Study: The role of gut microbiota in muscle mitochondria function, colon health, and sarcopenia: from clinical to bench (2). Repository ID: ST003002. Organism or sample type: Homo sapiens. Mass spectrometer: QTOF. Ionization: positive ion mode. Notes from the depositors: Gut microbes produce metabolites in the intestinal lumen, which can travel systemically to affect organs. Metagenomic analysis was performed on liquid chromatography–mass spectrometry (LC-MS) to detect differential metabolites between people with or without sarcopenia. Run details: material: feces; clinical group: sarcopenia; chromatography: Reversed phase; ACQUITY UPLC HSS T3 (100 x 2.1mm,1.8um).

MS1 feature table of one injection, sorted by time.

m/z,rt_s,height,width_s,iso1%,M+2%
325.199,305,4.2e2,29,-,-
434.289,305,3.4e2,5,-,-
221.116,305,3.3e2,5,-,-
225.148,306,4.9e2,23,-,-
347.183,306,4.3e2,77,-,-
307.189,306,7.7e2,29,-,-
420.227,306,4.2e2,22,-,-
213.149,306,4.1e2,20,-,-
211.133,306,4.0e2,19,-,-
381.311,307,7.0e2,3,-,-
452.311,307,5.6e2,9,-,-
349.199,307,5.5e2,34,-,-
235.131,307,5.4e2,30,-,-
369.225,307,4.0e2,12,-,-
375.189,307,4.3e2,16,-,-
279.157,307,4.2e2,30,-,-
297.168,307,3.7e2,9,-,-
414.336,307,3.4e2,4,-,-
547.327,308,1.6e3,4,29,-
251.163,308,5.0e2,31,-,-
239.164,308,4.2e2,28,-,-
409.219,308,3.2e2,10,-,-
339.178,308,3.0e2,8,-,-
162.031,309,1.1e3,3,-,-
98.070,309,5.1e2,3,-,-
655.368,309,4.1e2,6,-,-
306.092,309,9.5e2,3,-,-
267.157,309,4.2e2,30,-,-
242.130,309,3.8e2,2,-,-
635.306,309,3.0e2,3,-,-
305.180,310,4.2e2,6,-,-
261.102,310,2.9e2,3,-,-
349.175,310,4.3e2,3,-,-
829.388,311,1.2e3,3,44,-
411.236,311,3.0e2,4,-,-
401.336,311,4.4e2,4,-,-
309.167,311,3.2e2,14,-,-
130.159,312,4.0e2,28,-,-
256.964,312,1.1e3,30,-,-
180.978,312,9.3e2,34,-,-
627.339,312,4.3e2,3,-,-
338.967,312,3.4e2,7,-,-
99.980,312,3.2e2,20,-,-
545.310,313,5.7e2,7,-,-
333.180,313,5.0e2,2,-,-
107.070,313,4.1e2,33,-,-
321.169,313,4.0e2,11,-,-
351.215,313,3.8e2,17,-,-
186.118,313,3.0e2,6,-,-
193.121,313,2.9e2,4,-,-
563.354,313,5.9e2,44,-,-
262.981,313,3.9e2,13,-,-
549.374,313,3.0e2,4,-,-
585.221,314,8.0e2,3,-,-
579.350,314,7.9e2,10,31,-
187.064,314,3.1e2,11,-,-
486.368,314,5.1e2,4,-,-
350.157,315,6.8e2,3,-,-
283.189,315,4.5e2,21,-,-
295.151,315,4.0e2,25,-,-
419.138,315,9.0e2,3,-,-
433.196,316,3.5e2,3,-,-
581.364,316,3.3e2,11,-,-
365.193,316,7.8e2,27,-,-
207.093,316,4.9e2,4,-,-
329.102,316,3.9e2,2,-,-
495.233,316,3.6e2,3,-,-
577.335,317,8.5e2,9,36,-
237.148,317,5.0e2,30,-,-
81.070,317,4.7e2,31,-,-
409.183,317,3.6e2,3,-,-
85.064,317,3.2e2,5,-,-
445.192,317,3.0e2,2,-,-
305.185,317,1.7e3,3,27,-
327.168,317,1.2e3,3,-,-
266.102,317,8.0e2,3,-,-
303.170,317,7.6e2,3,-,-
432.347,317,5.8e2,3,-,-
442.164,317,4.8e2,5,-,-
309.087,318,6.5e2,2,-,-
237.155,319,5.7e2,2,-,-
565.369,319,4.9e2,42,-,-
186.119,319,3.3e2,3,-,-
377.280,319,5.7e2,4,-,-
155.038,319,5.0e2,2,-,-
196.065,319,3.8e2,2,-,-
232.094,320,7.8e2,3,-,-
484.353,320,4.4e2,2,-,-
136.076,320,3.3e2,2,-,-
549.374,320,3.0e2,3,-,-
405.178,320,6.9e2,3,-,-
397.182,320,4.6e2,4,-,-
409.219,320,3.3e2,10,-,-
271.025,321,7.3e2,4,-,-
361.072,321,6.9e2,2,-,-
230.049,321,5.8e2,3,-,-
587.286,321,4.4e2,3,-,-
343.162,321,4.2e2,2,-,-
437.058,321,3.7e2,2,-,-
249.043,321,6.1e2,3,-,-
